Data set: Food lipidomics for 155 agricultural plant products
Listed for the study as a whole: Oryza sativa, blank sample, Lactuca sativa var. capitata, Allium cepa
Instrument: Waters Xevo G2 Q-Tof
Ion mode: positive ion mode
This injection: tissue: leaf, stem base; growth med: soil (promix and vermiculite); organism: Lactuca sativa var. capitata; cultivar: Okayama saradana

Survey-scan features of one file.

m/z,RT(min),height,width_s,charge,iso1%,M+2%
167.037,11.03,3.6e2,5,-,-,-
241.205,11.03,3.0e2,2,-,-,-
279.159,11.04,5.7e2,2,-,-,-
171.129,11.04,3.4e2,2,-,-,-
1247.072,11.05,4.2e2,1,-,-,-
207.152,11.05,5.7e2,2,-,-,-
872.565,11.06,9.8e2,2,-,-,-
536.438,11.06,7.0e2,4,-,-,-
688.489,11.06,3.2e2,3,-,-,-
149.932,11.07,1.1e3,16,-,-,-
712.490,11.07,7.2e2,6,-,-,-
279.162,11.07,4.1e2,3,-,-,-
697.481,11.07,3.3e2,2,-,-,-
568.422,11.08,4.0e2,1,-,-,-
392.292,11.08,3.8e2,4,-,-,-
758.566,11.08,3.6e2,5,-,-,-
118.087,11.08,4.5e2,2,-,-,-
894.532,11.08,4.3e2,3,-,-,-
1247.047,11.08,3.2e2,2,-,-,-
183.151,11.09,6.0e2,3,-,-,-
241.205,11.09,5.0e2,3,-,-,-
170.129,11.09,1.0e3,3,-,-,-
167.034,11.09,3.2e2,2,-,-,-
139.125,11.09,3.4e2,5,-,-,-
427.380,11.09,3.3e2,3,-,-,-
873.572,11.09,3.3e2,2,-,-,-
149.025,11.10,9.2e2,8,1,14,-
892.534,11.10,3.3e2,2,-,-,-
575.502,11.10,3.4e2,1,-,-,-
695.453,11.11,5.1e2,2,-,-,-
125.108,11.11,3.0e2,4,-,-,-
171.151,11.12,3.0e2,5,-,-,-
129.105,11.12,3.2e2,3,-,-,-
713.496,11.12,3.0e2,2,-,-,-
872.573,11.12,7.6e2,4,-,-,-
780.557,11.13,4.4e2,2,-,-,-
169.134,11.14,6.4e2,5,-,-,-
111.093,11.15,4.5e2,2,-,-,-
392.282,11.15,3.8e2,3,-,-,-
941.912,11.16,4.2e2,1,-,-,-
758.573,11.17,4.5e2,3,-,-,-
128.107,11.17,4.6e2,3,-,-,-
139.121,11.17,3.6e2,3,-,-,-
893.533,11.18,5.2e2,3,1,77,-
942.942,11.18,4.7e2,2,-,-,-
941.893,11.18,6.6e2,1,-,-,-
695.477,11.18,4.6e2,2,-,-,-
209.086,11.18,3.5e2,2,-,-,-
691.513,11.19,6.9e2,3,-,-,-
575.500,11.19,3.0e2,3,-,-,-
758.559,11.19,3.3e2,3,-,-,-
536.439,11.20,5.5e2,3,-,-,-
941.930,11.20,4.8e2,1,-,-,-
780.548,11.20,3.8e2,2,-,-,-
171.146,11.20,3.4e2,2,-,-,-
537.441,11.21,3.3e2,2,-,-,-
392.290,11.21,6.0e2,2,-,-,-
142.123,11.21,3.6e2,2,-,-,-
941.916,11.22,9.4e2,2,-,-,-
169.135,11.22,7.1e2,9,-,-,-
758.573,11.22,3.5e2,3,-,-,-
170.127,11.22,7.5e2,2,-,-,-
125.108,11.22,5.2e2,3,-,-,-
981.960,11.22,3.1e2,2,-,-,-
893.528,11.23,4.5e2,2,-,-,-
183.150,11.23,3.2e2,4,-,-,-
535.434,11.23,3.8e2,1,-,-,-
719.474,11.23,3.7e2,2,-,-,-
713.505,11.23,3.4e2,3,-,-,-
940.908,11.24,1.5e3,6,-,-,-
167.036,11.24,3.8e2,3,-,-,-
338.342,11.24,4.5e2,2,-,-,-
871.589,11.25,7.9e2,3,-,-,-
190.960,11.25,7.5e2,10,-,-,-
129.105,11.25,4.6e2,1,-,-,-
758.562,11.25,4.2e2,2,1,48,-
688.487,11.25,3.6e2,4,-,-,-
872.580,11.25,8.9e2,6,-,-,-
409.373,11.25,3.0e2,4,-,-,-
782.570,11.26,4.6e2,4,-,-,-
118.090,11.26,3.2e2,2,-,-,-
199.170,11.26,3.1e2,4,-,-,-
139.127,11.27,3.6e2,4,-,-,-
714.508,11.27,9.8e2,2,1,36,-
279.160,11.28,3.4e2,5,-,-,-
170.136,11.28,6.2e2,3,-,-,-
536.442,11.28,4.7e2,2,-,-,-
1261.149,11.28,3.9e2,1,-,-,-
712.494,11.29,5.1e2,9,-,-,-
241.203,11.29,4.9e2,5,-,-,-
155.113,11.29,3.6e2,2,-,-,-
111.093,11.29,3.3e2,3,-,-,-
279.165,11.29,3.0e2,5,-,-,-
713.479,11.29,2.9e2,1,-,-,-
1262.169,11.30,3.4e2,1,-,-,-
714.498,11.31,1.1e3,4,-,-,-
149.026,11.31,7.8e2,2,-,-,-
1261.117,11.31,4.7e2,4,-,-,-
920.868,11.31,2.9e2,3,-,-,-
893.545,11.31,4.9e2,9,-,-,-
758.565,11.31,5.6e2,1,-,-,-
712.481,11.32,3.8e2,3,-,-,-
536.443,11.33,4.8e2,3,-,-,-
183.151,11.34,3.8e2,4,-,-,-
149.932,11.34,9.2e2,21,-,-,-
128.108,11.34,4.2e2,2,-,-,-
188.199,11.34,3.1e2,2,-,-,-
171.151,11.35,4.4e2,2,-,-,-
125.107,11.35,3.9e2,2,-,-,-
894.559,11.35,2.9e2,2,-,-,-
1244.012,11.35,3.3e2,2,-,-,-
241.207,11.35,3.0e2,2,-,-,-
409.384,11.35,7.8e2,4,-,-,-
690.501,11.35,6.8e2,4,-,-,-
392.286,11.35,3.5e2,5,-,-,-
167.031,11.36,4.7e2,3,-,-,-
872.599,11.36,4.5e2,2,-,-,-
169.135,11.37,5.4e2,2,-,-,-
715.508,11.38,3.6e2,4,-,-,-
921.873,11.38,3.0e2,2,-,-,-
920.900,11.38,4.1e2,2,-,-,-
118.088,11.39,4.3e2,6,-,-,-
169.131,11.40,4.6e2,2,-,-,-
139.123,11.40,3.7e2,4,-,-,-
167.036,11.40,3.0e2,4,-,-,-
190.957,11.40,5.5e2,4,-,-,-
758.570,11.40,4.7e2,2,-,-,-
712.497,11.40,4.0e2,2,-,-,-
128.108,11.40,3.2e2,2,-,-,-
719.451,11.41,3.3e2,1,-,-,-
125.109,11.41,3.1e2,3,-,-,-
894.539,11.41,3.9e2,5,-,-,-
715.526,11.41,3.5e2,2,-,-,-
892.518,11.42,3.4e2,2,-,-,-
151.126,11.42,4.4e2,1,-,-,-
691.505,11.43,4.7e2,4,-,-,-
893.533,11.43,4.6e2,3,-,-,-
873.578,11.43,4.0e2,1,-,-,-
149.028,11.43,5.1e2,2,-,-,-
171.146,11.43,3.6e2,1,-,-,-
188.960,11.44,9.4e2,2,-,-,-
1195.087,11.44,3.2e2,1,-,-,-
759.581,11.44,3.2e2,3,-,-,-
1086.019,11.44,3.2e2,2,-,-,-
536.437,11.44,7.7e2,3,1,42,-
155.118,11.44,2.9e2,5,-,-,-
169.140,11.45,6.1e2,2,-,-,-
695.460,11.45,5.7e2,6,1,37,-
409.385,11.45,5.6e2,3,-,-,-
1196.128,11.45,9.1e2,2,-,-,-
894.549,11.45,3.8e2,3,-,-,-
690.507,11.46,1.0e3,9,-,-,-
190.956,11.46,8.0e2,3,-,-,-
893.556,11.46,3.9e2,2,-,-,-
391.284,11.47,1.3e3,9,-,-,-
128.106,11.47,3.0e2,3,-,-,-
139.121,11.47,3.0e2,1,-,-,-
1195.127,11.47,5.0e2,3,-,-,-
199.177,11.47,3.7e2,1,-,-,-
893.527,11.48,4.3e2,1,-,-,-
167.033,11.48,3.4e2,3,-,-,-
118.091,11.48,3.1e2,1,-,-,-
170.124,11.48,5.0e2,4,-,-,-
125.112,11.48,3.9e2,2,-,-,-
151.124,11.49,3.8e2,6,-,-,-
692.512,11.49,3.9e2,2,-,-,-
758.562,11.49,3.1e2,3,-,-,-
338.347,11.49,3.0e2,4,-,-,-
871.565,11.50,1.3e3,4,-,-,-
190.960,11.50,7.1e2,3,-,-,-
128.110,11.50,4.0e2,2,-,-,-
392.294,11.50,4.5e2,2,-,-,-
766.753,11.50,3.8e2,2,-,-,-
114.091,11.50,3.7e2,2,-,-,-
713.475,11.50,3.0e2,2,-,-,-
688.488,11.52,5.6e2,2,-,-,-
171.150,11.52,3.8e2,2,-,-,-
893.559,11.52,3.3e2,2,-,-,-
383.370,11.52,4.5e2,4,-,-,-
1286.010,11.52,3.5e2,2,1,53,-
149.024,11.52,9.2e2,11,-,-,-
170.127,11.52,6.9e2,1,-,-,-
767.741,11.53,3.1e2,1,-,-,-
147.933,11.53,9.7e2,18,-,-,-
713.494,11.53,3.8e2,4,-,-,-
714.482,11.54,7.0e2,2,-,-,-
780.559,11.54,5.6e2,1,-,-,-
575.506,11.54,3.7e2,1,-,-,-
118.085,11.54,3.6e2,1,-,-,-
125.113,11.55,3.3e2,2,-,-,-
383.352,11.55,3.2e2,2,-,-,-
170.131,11.55,9.5e2,10,-,-,-
715.520,11.55,4.6e2,2,-,-,-
139.121,11.55,2.9e2,3,-,-,-
383.369,11.55,6.9e2,3,-,-,-
171.134,11.55,4.0e2,1,-,-,-
1276.088,11.56,3.6e2,3,-,-,-
690.497,11.56,1.0e3,3,-,-,-
167.034,11.56,5.2e2,4,-,-,-
279.158,11.57,3.3e2,3,-,-,-
